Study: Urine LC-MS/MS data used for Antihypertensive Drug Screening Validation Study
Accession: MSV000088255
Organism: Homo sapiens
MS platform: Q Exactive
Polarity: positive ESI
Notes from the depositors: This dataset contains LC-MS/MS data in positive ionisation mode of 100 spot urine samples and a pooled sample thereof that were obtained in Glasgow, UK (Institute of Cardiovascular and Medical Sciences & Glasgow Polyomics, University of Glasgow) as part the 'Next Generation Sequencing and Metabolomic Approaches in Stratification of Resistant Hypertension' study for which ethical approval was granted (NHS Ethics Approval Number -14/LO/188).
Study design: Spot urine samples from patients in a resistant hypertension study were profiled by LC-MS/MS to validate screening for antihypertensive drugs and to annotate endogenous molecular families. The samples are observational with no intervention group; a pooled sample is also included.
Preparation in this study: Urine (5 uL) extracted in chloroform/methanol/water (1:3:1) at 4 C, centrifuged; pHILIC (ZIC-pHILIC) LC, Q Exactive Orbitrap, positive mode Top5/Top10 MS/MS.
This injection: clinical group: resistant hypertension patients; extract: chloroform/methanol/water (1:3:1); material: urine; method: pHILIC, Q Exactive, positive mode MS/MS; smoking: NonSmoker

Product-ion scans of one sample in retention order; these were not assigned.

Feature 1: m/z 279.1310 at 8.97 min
m/z (Th) = 114.0658 124.0500 149.0227 166.0729 167.0557
Int. = 10 11 7 100 27

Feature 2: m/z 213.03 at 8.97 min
m/z (Th) = 53.0026 62.9899 68.0257 103.0217 131.0161 149.0262
Int. = 4 8 12 4 100 54

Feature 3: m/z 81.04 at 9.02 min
m/z (Th) = 53.9977 54.0342
Int. = 39 100

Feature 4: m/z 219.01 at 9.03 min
m/z (Th) = 64.9274 112.0509 124.9590 125.9800 195.9969 219.0131
Int. = 56 5 14 8 100 24

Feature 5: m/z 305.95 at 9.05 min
m/z (Th) = 62.9293 69.0698 111.1163 122.9615 187.8829 188.0345 193.9979 217.0137 265.0710 282.9332 305.9465
Int. = 59 8 8 13 45 5 100 13 5 98 16

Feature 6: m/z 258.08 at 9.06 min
m/z (Th) = 62.9899 68.0257 103.0215 131.0160 149.0261
Int. = 5 12 5 98 100

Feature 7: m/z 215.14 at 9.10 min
m/z (Th) = 68.0257 72.0810 131.0162 133.0115 133.0203 149.0261 151.0213 215.1404
Int. = 12 100 50 50 7 28 26 11

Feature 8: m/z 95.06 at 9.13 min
m/z (Th) = 53.9977 54.0342 68.0496 95.0608
Int. = 100 65 15 82

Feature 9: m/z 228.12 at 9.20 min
m/z (Th) = 86.0709 110.0716 114.0656 115.0622 115.0693
Int. = 4 7 100 16 76

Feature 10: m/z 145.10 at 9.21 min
m/z (Th) = 58.0655 59.0688 62.9293 84.0808 85.0842 103.9550 121.9664
Int. = 11 7 100 4 11 5 94

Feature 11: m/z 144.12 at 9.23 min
m/z (Th) = 58.0655 84.0809 102.0546
Int. = 100 77 8

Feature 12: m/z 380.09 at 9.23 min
m/z (Th) = 70.0648 114.0669 204.0633 278.0589 299.1600 380.0941
Int. = 6 24 100 7 41 18

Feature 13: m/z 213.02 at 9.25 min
m/z (Th) = 53.0028 58.0655 62.9901 68.0257 103.0210 131.0161 149.0262
Int. = 5 6 7 17 7 100 61

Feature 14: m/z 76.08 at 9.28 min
m/z (Th) = 58.0654 59.0730
Int. = 100 59

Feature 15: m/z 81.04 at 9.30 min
m/z (Th) = 53.9978 54.0342 65.9937
Int. = 29 100 5

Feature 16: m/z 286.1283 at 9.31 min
m/z (Th) = 69.0334 79.0177 85.0285 97.0284 110.0596 125.0238 144.1012 209.0439 227.0544 286.1282
Int. = 9 12 100 9 84 45 9 44 33 54

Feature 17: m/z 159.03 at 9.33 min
m/z (Th) = 70.0654 72.0810 85.0285 94.0847 99.0436 113.0603 114.0668 141.0543 159.0281
Int. = 100 4 4 5 5 30 7 4 22

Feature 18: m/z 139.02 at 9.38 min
m/z (Th) = 56.9651
Int. = 100

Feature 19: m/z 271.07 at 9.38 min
m/z (Th) = 96.0441 112.0215 121.0102 140.0161 149.0056 166.0323 182.0264 208.0439
Int. = 36 6 4 100 5 10 41 20

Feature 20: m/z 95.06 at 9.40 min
m/z (Th) = 53.9978 54.0343 68.0496 95.0601
Int. = 100 71 6 47

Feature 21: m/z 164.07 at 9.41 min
m/z (Th) = 78.9179 100.0241 118.0348 123.0404 141.0511
Int. = 4 100 72 17 18

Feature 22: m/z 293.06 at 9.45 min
m/z (Th) = 204.0081 248.0340
Int. = 34 100

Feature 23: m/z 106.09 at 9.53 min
m/z (Th) = 58.0655 88.0752 89.0833 106.0866
Int. = 100 5 12 51

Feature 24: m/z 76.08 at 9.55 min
m/z (Th) = 58.0654 59.0734
Int. = 100 61

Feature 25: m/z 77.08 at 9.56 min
m/z (Th) = 59.0688 60.0766 77.0788
Int. = 100 70 29

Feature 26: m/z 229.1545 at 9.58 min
m/z (Th) = 58.0656 60.0810 68.0497 70.0650 96.0810 114.0553 114.0910 124.0760 142.0865 229.1562
Int. = 9 6 3 64 6 4 3 3 25 100

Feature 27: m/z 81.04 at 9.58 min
m/z (Th) = 53.9978 54.0343
Int. = 31 100

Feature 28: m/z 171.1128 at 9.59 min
m/z (Th) = 56.0498 57.0574 72.0444 84.0444 84.0810 108.0805 125.1076 130.0501 171.1133
Int. = 5 11 4 46 10 11 100 26 79

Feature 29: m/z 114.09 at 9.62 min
m/z (Th) = 59.9750 86.0595 86.0709 104.0821 114.0909
Int. = 3 8 48 18 100

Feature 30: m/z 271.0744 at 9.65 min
m/z (Th) = 96.0442 112.0216 121.0105 140.0161 149.0053 166.0321 182.0266 208.0441
Int. = 39 10 5 100 6 13 43 17

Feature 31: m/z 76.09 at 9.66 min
m/z (Th) = 58.0654 59.0734
Int. = 100 62

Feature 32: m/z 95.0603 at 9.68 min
m/z (Th) = 53.9977 54.0342 68.0495 95.0608
Int. = 100 61 10 70

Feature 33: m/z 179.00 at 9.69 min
m/z (Th) = 58.0654 90.9159 96.9568 100.9364 102.9523 104.9680 114.9675 119.9916 122.9783 130.9465 136.9938 156.0073 160.9938
Int. = 19 23 21 13 23 58 5 100 23 5 12 31 8

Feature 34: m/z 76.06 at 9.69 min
m/z (Th) = 58.0654 59.0730
Int. = 100 60

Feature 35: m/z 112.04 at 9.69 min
m/z (Th) = 68.0496 95.0362 95.0599 112.0396
Int. = 7 14 100 25

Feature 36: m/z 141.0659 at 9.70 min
m/z (Th) = 68.0496 81.0447 85.0761 95.0600 112.0871 123.0547 141.0653
Int. = 7 100 5 51 8 95 22

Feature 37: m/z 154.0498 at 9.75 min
m/z (Th) = 53.0388 80.0498 92.0496 108.0443 109.0526 110.0596 126.0552 136.0390 154.0502
Int. = 6 12 7 24 40 2 41 11 100

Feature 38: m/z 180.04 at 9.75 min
m/z (Th) = 56.9651 97.9910 116.0020
Int. = 100 10 15

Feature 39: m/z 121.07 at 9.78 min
m/z (Th) = 58.0655 59.0688 103.0584 104.0499 104.0660 121.0696
Int. = 36 100 6 5 9 53

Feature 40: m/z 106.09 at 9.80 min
m/z (Th) = 58.0655 88.0760 89.0834 106.0866
Int. = 100 6 12 56

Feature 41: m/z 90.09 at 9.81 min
m/z (Th) = 70.0654 72.0810 90.0911
Int. = 11 100 43

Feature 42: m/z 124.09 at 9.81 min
m/z (Th) = 83.0606 96.0442 124.0866
Int. = 19 4 100

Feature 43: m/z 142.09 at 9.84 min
m/z (Th) = 55.0547 96.0807 124.0394 142.0861
Int. = 39 100 11 80

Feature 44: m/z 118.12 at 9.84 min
m/z (Th) = 58.0655 59.0731
Int. = 100 62

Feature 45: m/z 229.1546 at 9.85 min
m/z (Th) = 58.0656 60.0811 68.0495 70.0650 96.0810 114.0552 114.0910 142.0864 229.1530
Int. = 8 6 3 59 7 6 3 27 100

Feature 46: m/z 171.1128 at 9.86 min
m/z (Th) = 57.0574 72.0445 84.0811 108.0805 125.1076 130.0867 171.1133
Int. = 10 8 17 12 100 6 81

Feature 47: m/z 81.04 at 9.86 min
m/z (Th) = 53.9977 54.0342
Int. = 40 100

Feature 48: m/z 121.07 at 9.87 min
m/z (Th) = 58.0656 59.0623 59.0688 61.0397 103.0585 104.0659 121.0683
Int. = 33 12 91 100 8 7 54

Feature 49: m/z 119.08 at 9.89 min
m/z (Th) = 58.0655 59.0686 59.0730 60.0766
Int. = 84 100 44 63

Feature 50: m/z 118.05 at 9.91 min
m/z (Th) = 58.0654 59.0733
Int. = 100 56

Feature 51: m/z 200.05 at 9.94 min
m/z (Th) = 56.9651 65.9891 68.9768 69.0698 70.0732 98.9866 112.1195 116.9968 135.0079 153.0181 158.0246 159.0184 175.9323 177.0285
Int. = 100 4 4 13 12 8 7 25 66 12 9 7 6 13

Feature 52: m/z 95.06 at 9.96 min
m/z (Th) = 53.9977 54.0341 68.0496 95.0608
Int. = 100 70 6 47

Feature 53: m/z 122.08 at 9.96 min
m/z (Th) = 58.0654 61.0398 62.0371 62.0430
Int. = 10 100 29 67

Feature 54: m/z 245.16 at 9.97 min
m/z (Th) = 57.0450 59.0837 70.0654 71.0491 71.0604 72.0809 115.0869 116.0709 122.0548 131.0432 141.0304 157.0980 158.0812 175.1075 214.1882 240.0803 245.1623
Int. = 4 4 59 5 28 7 18 10 5 4 5 11 26 6 5 5 100

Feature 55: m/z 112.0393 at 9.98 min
m/z (Th) = 67.0421 95.0363 95.0600 112.0396
Int. = 4 61 46 100

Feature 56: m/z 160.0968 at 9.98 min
m/z (Th) = 52.9010 58.0654 70.0654 71.0605 72.0809 83.0728 84.0809 98.0969 114.0910 116.0472 127.0627 142.0864 143.0925 160.0965
Int. = 2 13 9 9 5 6 4 19 12 3 4 13 3 100

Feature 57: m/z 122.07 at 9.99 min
m/z (Th) = 61.0398 62.0370 62.0435
Int. = 100 48 64

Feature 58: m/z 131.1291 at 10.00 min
m/z (Th) = 60.0558 62.9292 72.0809 85.0842 97.0762 107.9505 114.1025 131.1284
Int. = 26 7 100 5 6 7 21 12

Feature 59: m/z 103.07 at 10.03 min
m/z (Th) = 61.0397 62.0369 62.0434
Int. = 100 35 54

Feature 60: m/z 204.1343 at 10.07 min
m/z (Th) = 57.0450 70.0654 71.0490 71.0604 85.0284 88.0760 88.0869 119.0299 121.0279 121.9665 125.1380 134.0814 138.0399 139.0390 148.1380 158.1283 204.1364
Int. = 18 4 57 52 38 4 3 4 8 4 4 15 4 5 4 23 100

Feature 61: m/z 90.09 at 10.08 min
m/z (Th) = 70.0654 72.0810 90.0912
Int. = 11 100 49

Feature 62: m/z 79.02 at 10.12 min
m/z (Th) = 52.0185 61.0107 61.0396 62.0188 63.9981 79.0210
Int. = 22 22 21 6 98 100

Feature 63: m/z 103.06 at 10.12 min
m/z (Th) = 61.0397 62.0370 62.0434
Int. = 100 34 44

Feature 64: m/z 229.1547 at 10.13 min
m/z (Th) = 58.0656 60.0811 70.0650 96.0809 97.0474 114.0550 124.0761 142.0865 229.1562
Int. = 9 6 62 8 3 4 3 27 100

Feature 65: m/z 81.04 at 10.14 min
m/z (Th) = 53.9979 54.0341
Int. = 28 100

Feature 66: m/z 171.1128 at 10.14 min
m/z (Th) = 57.0574 72.0446 84.0809 89.0706 108.0803 125.1077 171.1133
Int. = 9 12 9 6 14 100 92

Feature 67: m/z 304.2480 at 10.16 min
m/z (Th) = 53.0026 55.0548 69.0700 111.1163 199.1684
Int. = 5 12 62 100 12

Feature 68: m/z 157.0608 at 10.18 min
m/z (Th) = 81.0446 82.0525 83.0606 111.0552 157.0607
Int. = 6 39 33 100 29

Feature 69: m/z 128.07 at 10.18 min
m/z (Th) = 67.0418 82.0651 83.0728 100.0753 128.0710
Int. = 5 100 6 11 70

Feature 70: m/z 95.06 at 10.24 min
m/z (Th) = 53.9977 54.0342 68.0495 95.0607
Int. = 100 58 5 47

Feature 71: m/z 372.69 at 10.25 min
m/z (Th) = 110.0595 152.0709 291.1657 328.1051
Int. = 41 100 4 13

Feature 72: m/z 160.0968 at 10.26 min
m/z (Th) = 55.0542 58.0656 70.0648 72.0809 82.0651 88.0754 98.0959 100.0753 102.0556 114.0910 116.0472 127.0626 142.0863 160.0966
Int. = 1 13 1 1 1 12 1 1 1 2 3 4 10 100

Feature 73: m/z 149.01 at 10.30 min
m/z (Th) = 59.0493 62.9293 73.0643 125.9976
Int. = 9 51 14 100

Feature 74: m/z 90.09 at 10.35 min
m/z (Th) = 70.0650 72.0810 90.0912
Int. = 11 100 48
